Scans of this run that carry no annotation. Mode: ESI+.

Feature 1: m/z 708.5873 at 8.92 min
706.5161	3
705.4818	5
704.6907	3
664.4578	10
663.4556	37
607.3894	6
497.2818	4
496.2753	6
495.2659	8
440.2028	6
439.2040	22
409.3474	2
384.1449	4
383.1407	16
367.1436	7
366.1394	17
365.1353	100
328.0797	3
327.0791	11
307.1109	4
251.0494	2
155.1273	2

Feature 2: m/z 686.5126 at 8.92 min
686.5049	83
666.4482	100
643.4098	71
608.9403	71
363.2073	63
353.3477	66
353.2834	69
331.2036	69
301.2207	69
297.1902	74
283.1463	63
279.2057	71
270.1969	77
261.1108	83
231.2008	63
221.1163	77
215.1639	69
214.1582	69
212.1853	63
173.1134	63
120.0870	77
102.0968	60

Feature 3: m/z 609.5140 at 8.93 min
607.9738	11
607.4708	63
606.9684	97
606.4679	100
601.4350	8
600.9355	7
600.4382	20
599.4619	9
598.9548	15
598.4540	26
597.9584	36
429.2755	5
330.2327	5
298.7382	6
269.7232	7
233.1768	6
231.1967	7
214.1546	13
174.1573	7
173.1534	17
117.0906	11
115.1119	15

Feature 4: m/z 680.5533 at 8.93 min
665.4608	12
664.4559	36
663.4541	86
608.3889	3
607.3933	8
496.2678	5
495.2667	14
440.2013	12
439.2024	34
384.1429	10
383.1410	38
367.1379	7
366.1411	18
365.1359	100
338.1106	10
337.1048	51
328.0815	4
327.0782	22
283.2659	4
251.0468	9
173.1533	3
147.1140	3

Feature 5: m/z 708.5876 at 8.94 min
705.5187	3
665.4706	6
664.4568	20
663.4518	33
607.3842	4
517.4032	2
498.2584	2
496.3918	2
496.2747	4
495.2651	18
440.2077	9
439.2026	27
384.1446	3
383.1403	27
367.1394	7
366.1390	26
365.1353	100
363.1771	2
328.0825	3
327.0780	10
308.1161	4
269.2447	3

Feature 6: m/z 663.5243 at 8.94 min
661.4620	23
660.5179	17
608.3938	54
607.3920	91
552.3284	11
551.3188	24
496.2646	26
495.2674	21
440.2049	13
439.2003	64
384.1436	28
383.1391	82
343.9075	11
328.0834	15
327.0772	100
308.1141	12
307.1100	14
301.2068	11
251.0479	17
185.1364	19
117.0626	10
111.0792	11

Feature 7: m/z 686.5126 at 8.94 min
684.5659	37
684.4986	40
665.4594	84
550.8867	42
517.3769	72
441.2069	61
368.7641	42
368.0276	37
356.7755	37
337.1021	48
309.2884	46
295.2533	46
290.7271	36
272.2071	42
235.1547	36
234.1789	39
214.1568	37
189.1091	39
157.1225	100
117.0957	46
115.1096	37
115.0834	39

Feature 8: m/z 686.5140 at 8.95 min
683.6724	75
666.4675	98
665.4504	53
495.4091	51
476.3549	51
429.2988	60
410.3531	51
377.3275	57
361.2283	70
327.0829	75
309.2759	64
291.2156	51
267.1791	55
253.0776	53
243.1815	60
243.1226	51
235.1628	100
169.1291	51
159.1151	53
157.1226	75
151.1128	53
129.1137	57

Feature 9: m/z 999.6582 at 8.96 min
997.1085	3
948.6793	2
687.4465	3
686.4427	14
685.4368	17
663.4947	3
597.4070	3
593.5112	3
505.3713	3
496.2591	3
384.1280	2
345.1846	3
339.1117	7
338.1078	17
337.1040	100
335.2140	3
335.1823	5
235.7333	2
233.0729	2
195.1284	2
177.0833	2
135.1190	2

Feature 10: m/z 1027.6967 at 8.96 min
1027.7006	3
1011.7269	3
996.7758	3
903.6118	3
687.4433	4
686.4503	6
685.4353	19
665.4625	6
659.9964	3
534.3030	3
521.3354	3
464.1966	3
440.2060	3
439.2038	4
395.3533	3
383.1477	5
368.1498	3
367.1432	3
366.1399	29
365.1348	100
259.1099	3
115.1112	3

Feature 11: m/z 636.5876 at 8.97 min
634.4576	28
633.4577	16
601.4898	13
584.4730	18
583.4728	31
434.3556	14
414.3825	53
413.3788	72
413.2133	11
397.3781	13
396.3707	22
395.3669	100
337.1107	16
297.2585	12
284.2668	16
269.7263	11
202.1633	13
191.1523	14
189.1120	13
187.1464	15
187.1084	11
133.0990	22

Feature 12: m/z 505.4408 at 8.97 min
503.4108	81
503.3379	65
486.4356	77
483.8126	73
464.3806	73
439.9508	77
322.8301	73
311.1527	100
287.9674	73
259.9073	88
250.1445	77
225.1851	88
177.0833	96
163.1175	85
111.1169	85
95.0509	77

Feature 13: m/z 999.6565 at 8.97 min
918.7048	2
864.3104	2
807.0790	2
703.4454	3
700.4692	2
687.4402	4
686.4368	6
685.5475	3
685.4361	22
645.4991	2
608.4005	2
505.3934	2
496.2693	2
402.2417	2
344.1989	2
338.1067	32
337.1035	100
336.2156	3
288.1598	2
269.7231	2
245.1355	2
115.0748	2

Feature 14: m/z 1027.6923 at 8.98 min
729.5320	3
686.4360	8
685.4317	10
665.4419	3
664.4780	4
664.4436	4
658.4340	3
551.3347	2
497.2870	4
495.2687	3
439.2838	3
367.1453	3
366.1404	15
365.1367	100
335.2320	3
301.1516	4
292.2070	3
243.1005	2
243.0880	3
191.1055	3
163.0723	3
125.0614	3

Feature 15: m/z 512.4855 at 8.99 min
510.3997	10
479.4045	6
465.3964	6
444.0219	6
337.3320	5
311.2123	5
265.2617	5
228.1574	5
212.1347	22
211.1330	100
195.1359	7
194.1280	12
193.1212	34
177.0899	9
176.1128	5
175.1115	19
153.1299	5
147.1142	8
133.1008	7
113.0567	7
101.0600	5
99.0433	9

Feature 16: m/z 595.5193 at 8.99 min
521.4032	18
447.7331	18
409.3506	22
365.1375	41
313.1945	32
301.7280	22
295.1877	100
293.1763	24
282.2971	18
279.1989	18
277.1845	19
270.2261	18
255.1499	24
221.1487	20
214.1591	18
207.1015	19
199.1508	27
183.1021	51
181.1249	20
153.0907	20
145.0995	21
117.9850	18

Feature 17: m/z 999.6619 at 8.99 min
997.7057	4
995.8024	3
829.5437	3
742.5419	3
686.4348	20
685.4302	14
659.4546	3
543.3157	3
503.3170	3
496.2674	3
383.1386	3
339.1122	7
338.1081	22
337.1037	100
337.0540	4
311.1632	3
285.0127	3
265.1354	3
257.1867	3
252.0883	3
97.1225	3
91.0542	4

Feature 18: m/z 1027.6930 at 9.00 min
1025.6868	3
1025.3302	3
1023.7964	4
686.4415	5
685.4271	18
664.4583	7
599.3228	3
596.1050	3
551.3273	4
501.2095	3
419.3222	3
415.2122	4
372.2772	3
369.2643	3
366.1391	28
365.1349	100
344.1508	3
331.1057	3
285.1000	3
265.9681	3
261.1010	3
136.1237	3

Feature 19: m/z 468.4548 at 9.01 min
466.3946	7
451.3774	21
427.3582	12
421.3543	7
283.1697	7
263.2322	8
196.1429	45
195.1374	100
193.1172	7
187.1410	7
178.1309	11
177.1262	68
175.0177	12
159.1161	16
144.0938	7
141.1118	6
135.1184	10
131.0843	10
111.0415	7
109.0642	6
107.9686	8
99.0443	7

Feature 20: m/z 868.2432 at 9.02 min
866.6930	69
866.6235	41
865.6985	63
864.6304	64
864.5821	44
531.3840	41
524.3513	71
523.3267	59
523.0482	44
497.3935	56
427.2948	42
255.2314	76
233.1676	69
231.1977	86
217.0816	39
175.1310	98
173.1513	100
163.0769	47
133.0928	41
117.0944	80
115.1142	39
95.0490	42

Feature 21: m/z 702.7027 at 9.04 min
700.8584	5
700.6084	6
607.3865	3
369.2607	3
368.1497	3
366.1438	7
365.1367	100
360.1758	3
345.2694	3
337.1058	3
310.2790	6
309.2784	23
308.2703	3
307.2585	3
283.2685	4
281.2426	4
269.2482	6
232.1813	3
175.1320	3
171.0998	4
163.0756	4
115.0770	3

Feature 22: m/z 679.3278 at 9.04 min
676.6055	3
664.4598	8
663.4525	19
495.2658	5
440.2089	3
439.2027	6
383.1422	8
367.1401	4
366.1388	22
365.1366	100
338.1061	12
337.1042	50
327.0768	3
283.2612	4
214.1584	2

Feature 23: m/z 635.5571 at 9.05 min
633.5770	54
633.4492	72
632.5831	64
632.5411	48
627.4763	64
626.9659	100
617.4400	61
601.4917	69
511.8952	45
395.3636	48
385.8130	39
365.1348	46
355.0351	36
291.2663	36
283.2630	99
243.9447	36
243.1769	40
174.1534	36
145.1219	34
135.1166	37
117.0912	49
115.1094	40

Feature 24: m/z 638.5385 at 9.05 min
638.5430	32
636.9969	20
636.5612	14
636.4861	63
635.9940	100
635.5590	36
635.4896	49
629.4693	20
627.4757	20
601.4811	15
554.4108	14
498.3117	15
385.8013	14
325.2078	16
309.2774	18
298.7432	14
231.1917	14
212.1013	13
211.0924	33
192.1514	13
173.1548	40
141.1166	18

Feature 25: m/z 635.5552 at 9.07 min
633.5778	44
633.4586	38
632.5861	41
632.5024	29
631.9825	29
629.4546	42
628.9850	37
627.9738	68
627.4771	87
626.9756	100
618.4360	30
289.2678	30
283.2642	72
231.1939	30
203.1634	30
177.1335	36
175.1317	29
173.1510	50
141.1095	28
131.0843	31
117.0905	39
115.1106	42

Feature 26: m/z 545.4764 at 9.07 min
542.4116	30
506.4085	36
461.3265	36
460.2510	40
408.3215	36
397.3619	28
337.1077	70
317.1185	40
269.2498	38
269.2107	45
269.1781	41
262.1474	25
261.1451	100
261.1070	43
255.2359	47
233.0755	40
222.1468	30
215.1292	36
177.0938	38
163.0769	38
141.1118	40
109.1099	49

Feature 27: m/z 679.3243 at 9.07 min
676.6051	6
665.4559	2
664.4632	3
663.4539	6
495.2716	3
439.2050	2
383.1392	3
368.1496	3
367.1418	8
366.1388	22
365.1353	100
339.1080	2
338.1079	6
337.1043	42
283.2621	4

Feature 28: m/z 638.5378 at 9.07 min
638.5358	18
636.9863	17
636.4879	84
635.9902	82
635.4883	100
629.4578	13
628.4884	13
627.9814	29
627.4752	38
626.9722	19
577.4422	11
337.1109	12
289.2423	10
269.7206	33
261.2071	8
231.1934	9
223.1787	8
183.0996	13
174.1529	12
173.1535	26
117.0911	13
115.1096	21

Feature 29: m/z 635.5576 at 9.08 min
633.5851	30
633.4337	18
632.5854	16
629.9547	36
629.4547	47
628.4667	16
627.9776	27
627.4793	100
626.9775	94
429.2854	20
328.2538	12
298.7406	20
283.2625	40
269.7245	19
241.1980	14
233.1742	21
231.1986	26
185.1290	14
175.1321	24
173.1536	55
117.0913	39
115.1104	21

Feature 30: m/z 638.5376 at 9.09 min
636.9952	14
636.4904	61
635.9890	96
635.6225	7
635.4886	100
630.9566	10
630.4724	7
629.9495	6
629.4445	15
628.4896	9
627.9752	9
627.4757	19
626.9781	23
385.7933	7
298.7389	8
289.2450	13
269.7168	7
231.1944	9
214.1570	7
175.1308	7
173.1535	25
117.0903	9

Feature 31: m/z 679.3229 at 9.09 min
677.6088	3
677.4937	4
676.6537	3
676.6019	3
664.4494	3
663.4509	8
495.2663	2
440.2104	3
439.2048	3
383.1394	4
367.1402	5
366.1388	26
365.1355	100
338.1080	11
337.1029	33
327.0821	2
283.2595	7

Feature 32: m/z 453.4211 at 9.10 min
407.3366	31
394.3535	37
393.3507	100
365.1418	26
303.2354	26
273.1884	29
269.2192	24
264.2062	32
263.1950	29
243.2103	42
215.1786	44
213.1674	26
205.1937	28
203.1780	71
201.1611	23
179.1783	24
175.0166	29
141.1146	36
137.1306	66
133.0972	23
123.1139	31
109.0981	26

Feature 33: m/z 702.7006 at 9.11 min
700.5438	8
685.6001	8
657.9590	6
504.4039	6
386.2736	6
379.2449	8
365.1341	100
310.2857	16
309.2779	68
307.2555	9
301.2216	8
285.8690	6
270.2734	6
269.2789	6
269.2450	8
228.1362	6
217.1780	6
214.1619	7
141.1140	6
121.0999	6
109.0558	7
97.1009	8

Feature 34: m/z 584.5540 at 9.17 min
582.9214	7
582.5070	8
582.4554	9
581.3564	11
580.4184	10
568.4674	6
535.9119	6
412.3627	27
411.3629	100
397.3487	10
331.2213	9
317.1725	8
315.2127	9
295.1963	9
293.2054	10
220.1444	7
212.2082	6
193.1225	6
192.9485	6
167.1067	6
166.0941	6
133.0881	6

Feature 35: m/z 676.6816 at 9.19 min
674.6210	2
673.5352	2
673.4544	3
663.4456	4
531.0673	2
395.3665	3
383.1353	2
367.1402	3
366.1387	20
365.1358	100
338.1053	10
337.1037	63
284.2627	2
283.2644	7
235.2235	2
233.1785	2
133.0849	2

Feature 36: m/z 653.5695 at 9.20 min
621.4749	2
379.2533	2
371.2461	3
361.2353	2
339.1143	5
338.1076	26
337.1048	100
309.2801	2
163.1097	2

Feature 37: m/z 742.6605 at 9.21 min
741.0601	10
740.7178	11
740.6073	15
739.5805	14
726.5797	17
725.5754	59
724.5694	100
564.5216	19
563.5159	25
562.5215	93
544.5054	17
532.5211	9
413.3690	10
330.2301	13
309.2796	28
300.2832	10
263.2577	14
262.2506	62
233.1733	15
231.1882	10
174.1573	11
173.1538	18

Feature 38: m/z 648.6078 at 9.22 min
645.5004	3
631.5111	4
486.3340	2
459.3251	2
366.1224	2
365.7763	3
365.1339	2
338.1048	19
337.1033	100
323.2953	11
309.1638	2
290.2217	2
261.1070	2
193.1417	2
177.1121	3
176.1371	3
175.1339	4
157.0999	3
141.1163	4
133.0995	3
127.0747	3
117.0935	2

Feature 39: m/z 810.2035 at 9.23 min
808.6843	100
808.5781	38
808.5406	21
808.0298	29
807.6500	32
807.5430	30
807.2027	23
801.1066	26
747.7299	23
337.1045	28
284.2649	42
283.2617	91
233.1776	33
231.1946	24
191.1631	20
175.1300	31
175.0860	24
173.1521	37
157.1199	23
127.1488	22
115.1110	39
101.0947	40

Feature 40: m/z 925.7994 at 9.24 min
924.0137	16
923.7471	14
923.0113	42
922.7595	18
922.5830	8
922.4172	10
922.1792	9
922.0121	100
921.1946	8
915.8318	7
362.9606	7
331.2141	7
309.2791	12
291.2288	8
259.2092	7
233.1758	10
231.1873	8
175.1307	8
174.1454	7
173.1526	9
173.1158	7
117.0899	7

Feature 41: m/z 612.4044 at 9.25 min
609.4431	9
595.3089	18
577.3019	20
409.3900	12
402.2196	18
401.2174	44
378.1963	16
377.1964	46
365.1346	15
312.0197	10
309.2809	12
283.2625	12
274.1713	11
273.1685	48
252.1612	9
214.1506	10
211.0950	9
193.1449	12
178.0921	13
177.0905	100
111.0423	13
105.0323	36

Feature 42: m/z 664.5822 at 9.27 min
662.5818	33
662.4805	39
662.4424	51
661.5663	37
661.4587	45
656.9948	33
656.5046	100
655.9908	48
621.4116	35
413.3026	28
369.2600	57
365.1367	46
353.0820	39
233.1701	37
231.2010	45
177.1205	31
175.1324	40
173.1520	47
145.1220	27
117.0895	43
115.1138	42
115.0771	41

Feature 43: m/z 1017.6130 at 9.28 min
1015.7514	64
1014.5736	67
1013.8026	97
1013.6443	56
905.5914	56
799.3972	81
745.3409	61
713.4529	56
696.3662	89
695.3621	81
681.4885	67
642.3312	94
599.2867	86
411.3123	61
401.2299	61
274.1659	72
273.1710	56
177.0922	100
174.1851	67
155.1031	56
111.0457	53
99.0879	69

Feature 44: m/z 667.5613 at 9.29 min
666.0136	12
665.5109	48
665.0099	100
664.5696	6
664.5102	99
664.0094	6
663.8273	4
658.9809	6
658.4738	7
657.0013	5
656.4965	7
655.9973	12
371.2437	4
365.1325	9
353.0695	5
298.7426	4
269.7190	7
233.1762	6
231.1965	11
173.1542	19
117.0897	8
115.1107	12

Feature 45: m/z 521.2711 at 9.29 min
519.4068	100
518.5380	59
518.4575	37
504.2721	46
501.4499	51
479.3839	46
374.2285	46
327.2101	51
294.2156	56
214.1757	68
192.1128	46
191.1055	51
184.8930	54
179.0864	46
177.0885	49
170.0948	63
129.0910	59
117.0841	46
105.0346	51
98.9849	54

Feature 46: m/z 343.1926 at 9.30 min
341.2649	6
199.0049	5
165.1092	5
165.0735	5
164.0808	18
163.0754	100
134.8694	5
123.0397	5
107.9686	6
105.0337	29

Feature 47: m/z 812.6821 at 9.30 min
811.1145	28
810.6194	73
810.1188	100
809.6164	78
809.5430	8
801.1003	7
791.4028	6
778.6085	7
617.4326	7
500.3406	9
499.3351	16
359.2696	6
337.1053	20
283.2599	23
233.1743	11
177.1520	6
175.1305	7
174.1544	8
173.1536	24
118.0970	6
117.0908	20
115.1123	18

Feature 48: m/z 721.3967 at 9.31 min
721.3909	67
719.5005	87
719.4586	65
719.3640	53
381.1080	78
377.2035	53
339.2480	58
337.1082	44
299.2430	45
298.7445	44
284.2669	56
283.2624	93
271.1583	49
241.1948	73
233.1726	44
178.0939	85
177.0893	100
173.1533	80
169.1211	44
141.1219	58
107.0864	45
105.0346	78

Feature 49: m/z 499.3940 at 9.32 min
497.4995	46
497.4640	30
497.1751	26
483.4095	74
482.4226	33
465.3951	46
455.3374	31
429.3317	26
414.2686	27
399.0737	30
323.3251	33
298.2739	29
283.1795	39
194.0354	34
175.0123	100
143.0716	53
135.1165	33
133.0789	27
125.0581	37
115.0726	27
114.1319	31
97.0657	31

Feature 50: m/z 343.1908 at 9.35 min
341.2704	5
341.2209	9
341.1144	7
309.2171	7
274.1786	6
261.1425	6
258.2047	8
217.0901	7
199.1338	8
175.9525	6
164.0799	21
163.1021	7
163.0753	100
158.8592	7
106.0367	14
105.0333	64

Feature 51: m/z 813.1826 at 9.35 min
811.6284	18
811.2578	7
811.1229	67
810.6191	100
810.1138	99
809.9748	8
809.6146	68
805.0801	7
500.3488	11
499.3416	32
347.2805	6
338.1056	6
337.1062	17
283.2626	9
233.1747	12
231.1972	14
185.1327	8
174.1552	9
173.1545	29
118.0939	6
117.0927	12
115.1113	22

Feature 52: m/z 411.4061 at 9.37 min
409.3773	74
409.3407	43
393.3512	38
378.2352	43
359.2469	47
351.1794	53
347.2189	38
331.3120	38
279.1557	36
275.1573	38
229.1495	38
201.0210	36
185.1313	40
178.0979	36
177.0911	100
169.1263	36
164.1551	40
134.1131	53
133.8438	40
127.1130	40
121.0650	43
105.0366	38

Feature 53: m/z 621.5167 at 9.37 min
619.4500	100
618.4737	42
618.4011	47
603.4587	53
475.3699	48
463.3631	38
385.8050	38
338.1127	38
330.2446	38
327.7713	42
303.8903	55
295.1839	37
273.2051	40
261.2115	43
243.1875	52
233.1743	40
202.1077	37
186.1332	45
175.1334	50
173.1550	73
149.1443	40
107.0841	42

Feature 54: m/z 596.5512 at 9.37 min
581.4634	2
561.4780	3
412.3655	16
411.3615	100
299.2568	3
296.1936	6
295.1891	23
293.1729	2
281.2474	3
278.1842	3
277.1841	7
259.1708	3
223.1477	3
213.1097	3
195.1019	8
189.1289	3
179.1060	3
167.1053	5
163.1123	3
157.1023	3
125.0958	3
121.0982	3

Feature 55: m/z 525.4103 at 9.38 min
523.5985	82
523.2273	36
522.5983	69
510.4197	30
509.4062	100
508.4674	34
507.4436	23
506.4516	58
458.3191	21
414.4468	21
368.1800	21
354.0728	21
309.2044	20
285.9499	20
283.1762	36
272.2693	25
251.1989	21
229.1585	22
177.1308	20
177.1106	30
169.1237	22
167.1104	22

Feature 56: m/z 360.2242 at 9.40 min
164.0788	10
163.0755	100
106.0384	3
105.0328	20

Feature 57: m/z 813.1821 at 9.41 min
811.6300	9
811.1177	17
810.6921	8
810.6159	55
810.5453	5
810.1163	100
810.0333	5
809.6913	8
809.6132	45
802.1121	5
795.5236	5
487.3200	4
429.2716	8
369.2556	5
366.1390	6
365.1379	13
283.2597	9
233.1742	11
175.1286	7
173.1527	19
117.0905	9
115.1123	7

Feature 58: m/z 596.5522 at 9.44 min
594.5118	7
297.2423	6
296.1923	39
295.1904	100
293.1709	10
283.2595	6
279.2286	8
277.1792	34
265.1793	6
251.1214	6
235.1701	7
213.1133	14
195.1024	21
183.1014	33
167.1058	6
165.0903	6
153.0927	7
149.1331	6
133.1026	6
125.0943	7
111.0784	6
109.1021	7

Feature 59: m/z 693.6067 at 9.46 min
693.6033	93
691.5892	61
691.5189	100
690.5420	48
685.5314	61
685.0293	68
666.8022	45
406.3291	50
381.1084	66
353.0775	55
335.2213	46
310.2803	57
279.2358	46
272.6963	45
251.1709	73
216.1570	52
186.1389	52
173.1519	48
155.1040	45
143.1099	45
117.0912	48
115.1124	89

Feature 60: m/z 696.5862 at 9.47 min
695.0319	21
694.5930	13
694.5290	50
694.2167	9
694.0338	79
693.5312	100
686.0056	12
685.0125	15
679.4365	12
381.1122	22
379.1629	10
353.0740	16
309.2810	9
284.2672	12
256.2304	17
231.1979	11
191.1772	9
175.1367	15
173.1493	16
173.0978	9
123.0773	9
115.1099	16

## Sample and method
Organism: Homo sapiens
Instrument: maXis
Material: skin swab
Dataset: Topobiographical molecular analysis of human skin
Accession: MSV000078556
